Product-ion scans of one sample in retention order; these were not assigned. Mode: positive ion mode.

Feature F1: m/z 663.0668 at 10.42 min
strong (>30%): 663.067
weak (<5%): 607.353 563.337 491.278 460.264 447.259 433.242 409.235 402.227 389.221 375.207 313.172 157.107 117.082

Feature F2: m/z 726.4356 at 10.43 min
strong (>30%): 726.436
weak (<5%): 723.425 709.416 707.090 678.409 678.073 677.742 677.401 497.289 453.260 424.238 410.229 380.215 133.074

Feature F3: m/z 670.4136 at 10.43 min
strong (>30%): 628.709 554.333 511.296 482.281 453.257 447.261 424.242 419.231 409.234 395.221 389.219 366.203 233.156 117.080

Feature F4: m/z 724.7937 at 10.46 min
strong (>30%): 722.106 721.775 721.438 678.418 678.087 677.754 677.414 410.234 117.084
medium (5-30%): 526.308 447.264 391.206 388.218 175.125

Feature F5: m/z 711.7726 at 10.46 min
strong (>30%): 711.772
medium (5-30%): 663.408
weak (<5%): 708.764 692.423 692.094 679.420 663.742 663.078 662.741 637.382 460.268 453.272 389.223 388.218

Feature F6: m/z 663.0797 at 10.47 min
strong (>30%): 663.079
weak (<5%): 621.381 505.305 491.291 489.791 460.274 447.264 438.264 409.242 402.233 389.228 380.222 375.211 117.084

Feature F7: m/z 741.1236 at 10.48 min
strong (>30%): 741.123
weak (<5%): 737.458 679.423 621.383 496.296 490.282 461.267 447.268 432.746 410.234 403.226 381.219 377.195 374.202

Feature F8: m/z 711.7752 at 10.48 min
strong (>30%): 711.774
weak (<5%): 678.659 664.078 663.751 663.407 663.075 662.741 563.337 505.305 496.301 453.266 431.266 389.230 371.215

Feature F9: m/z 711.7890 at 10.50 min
strong (>30%): 711.789
weak (<5%): 679.438 663.756 663.425 663.091 662.756 621.395 505.316 453.275 447.276 433.262 409.254 408.241 389.240

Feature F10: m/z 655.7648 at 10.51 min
strong (>30%): 491.301 489.303 460.283 447.277 433.258 431.265 409.253 402.742 402.241 380.231 375.224 373.223 175.124 117.087

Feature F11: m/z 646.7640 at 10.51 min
strong (>30%): 644.079 643.738 621.396 563.355 505.314 496.310 467.790 467.290 447.275 438.271 409.251 389.235 380.229 313.188

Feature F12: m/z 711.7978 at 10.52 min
strong (>30%): 711.798
weak (<5%): 663.433 663.096 662.762 621.403 563.358 475.794 475.295 467.296 447.283 446.273 438.279 405.236 389.240

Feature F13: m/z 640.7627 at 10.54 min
strong (>30%): 563.361 525.337 505.324 496.818 496.317 467.296 447.283 438.778 438.276 409.255 389.241 380.235 371.232 351.213

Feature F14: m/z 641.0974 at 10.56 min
strong (>30%): 563.368 505.321 496.315 467.798 467.298 447.280 438.778 438.277 409.757 409.258 389.241 380.235 351.716 117.088

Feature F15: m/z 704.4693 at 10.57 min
strong (>30%): 663.100 662.769 648.763 648.425 648.089 533.333 505.328 504.314 475.297 463.274 447.280 446.276 417.251 388.232

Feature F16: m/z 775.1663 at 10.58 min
strong (>30%): 775.168
medium (5-30%): 726.476
weak (<5%): 727.139 726.805 726.136 697.125 648.426 483.288 461.278 454.264 453.288 439.267 424.266 373.220

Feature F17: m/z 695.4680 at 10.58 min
strong (>30%): 648.757 648.421 648.087 505.319 453.278 438.274 419.249
medium (5-30%): 679.440 649.091 496.312 467.293 409.257 395.238 389.241

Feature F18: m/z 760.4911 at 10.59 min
strong (>30%): 760.492
medium (5-30%): 712.466 712.130 711.796 711.456
weak (<5%): 712.797 696.784 648.756 648.422 598.886 417.251 405.234 395.234 388.739

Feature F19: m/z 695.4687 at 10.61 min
strong (>30%): 693.443 693.188 679.444 648.759 648.423 648.090 505.321 467.297 453.279 447.282 438.276 424.259 419.249 389.240

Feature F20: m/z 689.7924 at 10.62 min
strong (>30%): 648.759 648.424 648.088 540.340 511.316 467.293 453.279 447.281 419.248 409.258 395.241 389.241 361.209 313.188

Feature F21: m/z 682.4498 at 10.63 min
strong (>30%): 682.451
weak (<5%): 679.441 678.928 621.403 563.361 505.321 447.286 409.258 402.247 389.242 380.237 375.225 331.198 117.089

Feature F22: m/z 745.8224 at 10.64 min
strong (>30%): 745.822
medium (5-30%): 697.459 697.124
weak (<5%): 737.487 698.123 697.793 696.791 497.306 482.301 467.802 447.282 438.277 431.271 375.220

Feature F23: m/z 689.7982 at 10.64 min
strong (>30%): 667.768 648.427 648.097 511.324 482.303 453.284 447.277 431.270 424.761 409.255 395.240 389.242 380.741 373.229

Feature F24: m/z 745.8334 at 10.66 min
strong (>30%): 745.833
weak (<5%): 709.474 697.807 697.469 697.135 696.803 497.315 468.793 447.287 439.275 419.254 389.246 361.214 117.091

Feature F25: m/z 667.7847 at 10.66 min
strong (>30%): 667.783
medium (5-30%): 648.438 648.096
weak (<5%): 648.771 621.416 525.353 505.333 496.327 467.305 447.293 409.263 389.251 380.242 117.092

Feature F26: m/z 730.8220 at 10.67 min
strong (>30%): 730.823
medium (5-30%): 682.794 682.460 682.124
weak (<5%): 727.488 711.803 683.462 683.124 521.326 504.317 447.287 417.261 380.247 117.090

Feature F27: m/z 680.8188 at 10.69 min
strong (>30%): 665.450 621.422 547.364 489.322 460.808 460.305 447.297 438.292 433.282 431.282 409.270 402.258 389.253 117.092

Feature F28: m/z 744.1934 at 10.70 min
strong (>30%): 741.174 740.833 740.498 739.494 697.807 697.483 697.143 696.810 468.307 467.312 447.295 446.290 409.268 381.236

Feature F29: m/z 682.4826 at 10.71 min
strong (>30%): 682.483
weak (<5%): 680.486 665.466 621.435 563.393 518.354 505.348 467.320 460.314 447.303 438.299 433.290 431.288 402.268

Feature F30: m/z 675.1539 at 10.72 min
strong (>30%): 505.344 491.333 489.830 489.336 467.322 460.312 447.305 438.295 433.289 431.292 409.775 380.250 373.246 117.093

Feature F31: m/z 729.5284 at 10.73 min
strong (>30%): 683.150 682.817 682.479 682.146
medium (5-30%): 726.505 726.167 563.391 475.317 447.305 417.271 405.257 388.250 380.256 175.137

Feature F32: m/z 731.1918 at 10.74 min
strong (>30%): 731.192
weak (<5%): 683.159 682.821 682.488 682.151 679.484 533.369 504.344 496.351 475.324 447.309 446.302 438.304 417.282

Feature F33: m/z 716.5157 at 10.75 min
strong (>30%): 716.516
medium (5-30%): 668.146 667.814
weak (<5%): 697.499 696.828 668.486 667.481 621.443 467.329 453.308 395.767 380.767 313.206 175.141

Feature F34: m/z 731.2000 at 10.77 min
strong (>30%): 731.201
weak (<5%): 682.835 682.499 682.166 554.396 505.361 496.355 475.326 446.308 417.286 388.261 380.264 347.219 117.097

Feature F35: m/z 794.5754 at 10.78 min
strong (>30%): 794.577
medium (5-30%): 746.539 746.212 745.870 730.869
weak (<5%): 746.889 745.549 731.198 716.861 716.519 683.178 668.157 667.489 512.352

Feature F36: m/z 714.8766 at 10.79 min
strong (>30%): 668.162 667.828 667.491
medium (5-30%): 709.511 679.502 668.497 511.365 482.340 467.337 453.821 447.318 438.316 409.289 366.249

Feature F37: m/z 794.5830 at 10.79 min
strong (>30%): 794.582
medium (5-30%): 668.166
weak (<5%): 746.213 745.888 745.541 731.200 730.868 716.852 716.531 682.170 482.358 425.284 409.304 133.095

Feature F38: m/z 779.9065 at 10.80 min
strong (>30%): 779.906
medium (5-30%): 732.207 731.876 731.540 731.206 730.871 716.530 716.190 668.161 667.826 667.486
weak (<5%): 760.231 668.487 431.305

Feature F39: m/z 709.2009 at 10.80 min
strong (>30%): 668.162 667.825 667.494 511.364 482.339 424.299 419.283 351.246
medium (5-30%): 453.324 409.290 395.776 395.275 361.239 117.098

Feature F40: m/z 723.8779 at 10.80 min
strong (>30%): 701.858 701.515 668.502 668.163 667.828 667.492 417.285 186.137
medium (5-30%): 702.188 682.505 409.287 405.272 388.265 175.143

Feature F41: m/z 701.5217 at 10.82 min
strong (>30%): 701.521
weak (<5%): 698.183 682.844 682.503 682.166 679.504 563.415 489.353 460.333 447.325 431.306 402.283 175.146 115.081

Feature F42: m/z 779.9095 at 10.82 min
strong (>30%): 779.910
medium (5-30%): 731.537 731.211 730.870 667.833
weak (<5%): 732.212 731.872 716.862 716.192 668.165 667.492 438.310 197.131 151.093

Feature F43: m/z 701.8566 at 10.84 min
strong (>30%): 701.857
weak (<5%): 682.518 563.415 505.365 491.354 489.856 489.352 467.337 460.328 409.295 402.286 389.275 380.271 117.099

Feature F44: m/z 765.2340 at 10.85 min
strong (>30%): 765.234
medium (5-30%): 717.535 717.194 716.866 716.534 716.196
weak (<5%): 667.838 526.381 525.378 447.323 424.290 410.302 347.226 158.974

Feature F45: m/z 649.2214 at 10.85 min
strong (>30%): 649.223
medium (5-30%): 646.409 645.719 563.397 535.539 533.385 519.363 490.347 461.327 424.303 409.287 389.276 388.271 117.098

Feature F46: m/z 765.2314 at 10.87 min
strong (>30%): 765.232
medium (5-30%): 716.866 716.528 716.196
weak (<5%): 737.533 724.530 717.190 701.511 665.495 447.321 439.300 431.303 424.297 359.236

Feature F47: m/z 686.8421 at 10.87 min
strong (>30%): 686.842
medium (5-30%): 668.166 667.826 667.492
weak (<5%): 668.497 621.452 496.364 467.337 447.320 409.288 389.272 351.253 273.206 175.141

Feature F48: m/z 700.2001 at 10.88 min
strong (>30%): 697.509 697.177 697.012 696.751 518.374 496.869 467.336 447.318 438.314 431.305 402.282 389.275 373.262 175.145

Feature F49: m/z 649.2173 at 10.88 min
strong (>30%): 649.220
medium (5-30%): 647.491 628.432 549.419 533.372 521.233 483.835 482.349 430.313 403.270 389.274 351.240 117.103 108.095

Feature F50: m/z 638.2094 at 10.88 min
strong (>30%): 638.209
medium (5-30%): 635.464 626.207 613.932 583.920 541.816 469.324 461.312 388.939 313.114 295.181 226.966 174.106 117.098

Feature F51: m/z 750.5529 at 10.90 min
strong (>30%): 750.555
medium (5-30%): 702.518 702.185 701.849 701.514
weak (<5%): 745.805 731.200 702.853 679.498 491.352 447.320 409.285 400.781 389.273

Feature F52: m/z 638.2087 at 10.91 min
strong (>30%): 638.210
medium (5-30%): 628.446 608.173 576.423 525.862 489.870 483.340 475.840 425.281 373.267 363.234 319.186 231.007 175.140

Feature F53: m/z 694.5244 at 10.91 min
strong (>30%): 525.384 518.870 518.368 496.360 467.334 460.327 438.314 431.304 409.294 402.280 389.272 375.256 373.259 117.099

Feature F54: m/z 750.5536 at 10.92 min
strong (>30%): 750.553
medium (5-30%): 702.184 701.848 701.516
weak (<5%): 702.852 702.521 521.363 496.354 489.346 467.331 438.314 359.244 175.143 157.132

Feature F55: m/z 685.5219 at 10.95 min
strong (>30%): 679.498 621.455 563.410 525.381 505.365 496.360 467.335 447.318 438.814 438.312 409.290 389.272 380.263 186.135

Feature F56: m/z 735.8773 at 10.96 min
strong (>30%): 735.878
medium (5-30%): 687.848 687.511 687.174 686.841
weak (<5%): 730.573 716.862 716.522 716.191 688.517 688.180 540.374 467.338 389.275

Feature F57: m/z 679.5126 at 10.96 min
strong (>30%): 525.880 525.387 496.356 467.841 467.334 447.319 438.312 409.788 409.288 389.275 380.267 351.245 313.216 117.100

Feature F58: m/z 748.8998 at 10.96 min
strong (>30%): 745.882 702.516 702.183 701.853 701.514
medium (5-30%): 679.499 533.380 504.358 447.319 438.313 417.286 405.265 380.267 215.152

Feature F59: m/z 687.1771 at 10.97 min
strong (>30%): 687.177
weak (<5%): 685.493 679.500 563.408 525.381 505.366 496.358 467.333 447.317 438.814 438.313 409.793 389.273 380.268

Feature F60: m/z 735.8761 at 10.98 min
strong (>30%): 735.878
medium (5-30%): 687.511 687.174 686.841
weak (<5%): 716.528 688.177 687.845 679.501 511.867 467.333 424.294 409.286 402.281 389.268

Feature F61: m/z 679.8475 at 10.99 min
strong (>30%): 525.381 496.858 496.360 467.836 467.335 447.315 438.814 438.312 409.289 389.271 380.266 322.220 175.143 117.098

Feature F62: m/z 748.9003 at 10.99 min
strong (>30%): 702.518 702.190 701.852 701.517 563.405 504.355 496.354
medium (5-30%): 475.833 475.328 463.321 446.311 417.290 409.289 388.264

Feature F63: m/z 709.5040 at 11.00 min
strong (>30%): 687.845 687.508 687.175 686.841
medium (5-30%): 708.003 707.750 707.506 706.868 706.838 706.524 706.178 705.850 688.173 674.477

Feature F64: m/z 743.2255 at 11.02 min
strong (>30%): 687.840 687.508 687.173 686.840
medium (5-30%): 721.872 721.203 720.868 701.851 701.517 447.315 446.315 438.308 417.290 233.185

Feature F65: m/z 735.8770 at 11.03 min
strong (>30%): 735.878
weak (<5%): 688.181 687.841 687.505 687.173 686.841 511.360 496.851 453.317 438.313 424.293 409.291 402.276 117.098

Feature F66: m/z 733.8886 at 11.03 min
strong (>30%): 687.509 687.174 686.840
medium (5-30%): 688.169 687.840 540.887 540.394 511.367 482.342 467.338 447.319 438.312 424.297 395.274

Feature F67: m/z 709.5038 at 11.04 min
strong (>30%): 687.840 687.510 687.175 686.842
medium (5-30%): 708.001 707.749 707.506 707.183 706.854 706.520 706.184 705.854 688.175
weak (<5%): 674.738

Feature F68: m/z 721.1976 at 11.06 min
strong (>30%): 721.198
weak (<5%): 718.770 701.847 701.513 685.741 679.494 563.415 491.345 489.340 460.327 447.317 431.306 409.291 380.260

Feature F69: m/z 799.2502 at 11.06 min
strong (>30%): 799.251
medium (5-30%): 751.544 751.223 750.880 750.550 750.211 687.508 687.174 686.839
weak (<5%): 737.534 735.533 591.423 497.346 87.048

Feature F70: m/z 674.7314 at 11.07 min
strong (>30%): 674.732
medium (5-30%): 621.449 563.403 505.368 496.355 447.321 438.310 389.269 186.132 175.140 157.126 117.093 115.084 101.104

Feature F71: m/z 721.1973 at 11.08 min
strong (>30%): 721.198
weak (<5%): 701.848 679.499 621.450 489.341 467.331 447.315 438.311 433.296 431.804 409.289 402.281 375.255 373.259

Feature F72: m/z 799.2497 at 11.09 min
strong (>30%): 799.249
medium (5-30%): 750.892 750.204 687.177
weak (<5%): 751.218 750.542 687.515 686.836 635.445 607.436 490.833 380.265 133.093 99.085

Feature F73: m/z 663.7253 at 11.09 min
strong (>30%): 663.726
medium (5-30%): 540.379 526.872 525.378 505.368 468.331 467.834 466.823 447.315 438.315 396.269 360.239 226.961 197.125

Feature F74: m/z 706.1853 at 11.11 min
strong (>30%): 706.186
medium (5-30%): 687.509 687.171 686.839
weak (<5%): 702.512 621.445 505.365 496.353 467.332 447.318 438.812 438.316 380.265 313.213

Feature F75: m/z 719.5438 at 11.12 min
strong (>30%): 679.497 576.417 489.347 467.335 460.325 438.310 433.303 431.806 431.306 409.288 402.276 389.270 380.265 117.096

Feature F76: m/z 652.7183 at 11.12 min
strong (>30%): 652.718
medium (5-30%): 651.183 649.542 615.418 610.423 599.416 595.417 525.381 515.092 511.359 459.252 455.300 403.263 221.013

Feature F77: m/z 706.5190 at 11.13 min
strong (>30%): 706.520
medium (5-30%): 687.502 687.166 686.834
weak (<5%): 621.448 563.405 496.353 467.337 447.317 438.307 409.788 389.273 380.263 175.139

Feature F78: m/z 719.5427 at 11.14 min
strong (>30%): 563.403 525.379 518.369 505.359 496.353 489.348 467.836 467.333 460.326 433.302 409.285 389.268 373.256 175.141

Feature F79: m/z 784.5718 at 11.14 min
strong (>30%): 784.573
medium (5-30%): 735.864
weak (<5%): 736.537 736.204 735.547 720.853 521.358 475.333 439.309 409.287 395.268 389.275 381.255 255.166

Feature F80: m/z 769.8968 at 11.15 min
strong (>30%): 769.896
medium (5-30%): 721.864 721.527 721.195 720.861
weak (<5%): 722.193 590.410 554.396 504.844 475.332 438.306 417.781 361.234 175.143

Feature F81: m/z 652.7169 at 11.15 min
strong (>30%): 652.717
medium (5-30%): 648.800 647.653 628.443 584.407 548.890 541.362 505.356 482.347 431.799 402.276 373.253 359.238 143.113

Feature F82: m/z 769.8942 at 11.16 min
strong (>30%): 769.895
medium (5-30%): 721.860 721.530 721.191 720.862
weak (<5%): 750.204 733.003 722.533 722.185 721.998 467.334 453.316 409.793 133.094

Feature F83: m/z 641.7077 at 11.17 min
strong (>30%): 641.704
medium (5-30%): 639.387 626.224 598.434 505.354 498.340 482.339 432.798 431.805 417.286 389.265 373.244 164.009 108.088

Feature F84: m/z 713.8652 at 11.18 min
strong (>30%): 711.846 711.505 711.000 607.426 496.354 489.344 438.307 431.299 409.284 402.276 380.266 373.253 371.260 117.098

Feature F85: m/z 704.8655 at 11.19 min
strong (>30%): 701.844 680.499 679.491 621.448 563.407 525.374 505.358 467.331 447.316 438.813 438.309 409.284 389.270 117.097

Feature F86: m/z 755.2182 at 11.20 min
strong (>30%): 755.218
medium (5-30%): 735.863 735.544 707.189 706.854 706.518 706.182 438.302 380.768 351.240
weak (<5%): 736.207 707.518 707.013 438.811

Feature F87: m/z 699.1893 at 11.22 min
strong (>30%): 554.394 505.358 496.858 496.353 467.832 467.332 447.316 438.812 438.310 409.288 389.270 380.261 313.214 117.097

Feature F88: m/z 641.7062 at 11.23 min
strong (>30%): 641.711
medium (5-30%): 591.424 528.048 525.876 524.386 519.857 499.015 476.320 431.823 431.303 402.303 344.722 267.057 115.078

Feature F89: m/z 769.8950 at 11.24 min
strong (>30%): 769.894
weak (<5%): 721.863 721.526 721.193 720.859 706.517 706.186 579.405 504.344 475.330 431.301 417.285 380.263 175.143

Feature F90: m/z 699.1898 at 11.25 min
strong (>30%): 554.899 525.376 505.360 496.353 467.331 447.316 438.808 438.310 409.286 389.269 380.264 351.243 313.215 175.140

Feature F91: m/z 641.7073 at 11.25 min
strong (>30%): 641.710
medium (5-30%): 639.427 619.051 563.384 498.363 458.833 447.320 409.802 389.263 360.727 349.202 331.223 219.172 157.115

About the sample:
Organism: Mus musculus
Mass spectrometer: maXis
This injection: treatment: 2FL in drinking water; time: day of treatment: d5; material: feces; treatment stage: Treatment; method: C18 reverse phase, positive ESI LC-MS/MS
Accession: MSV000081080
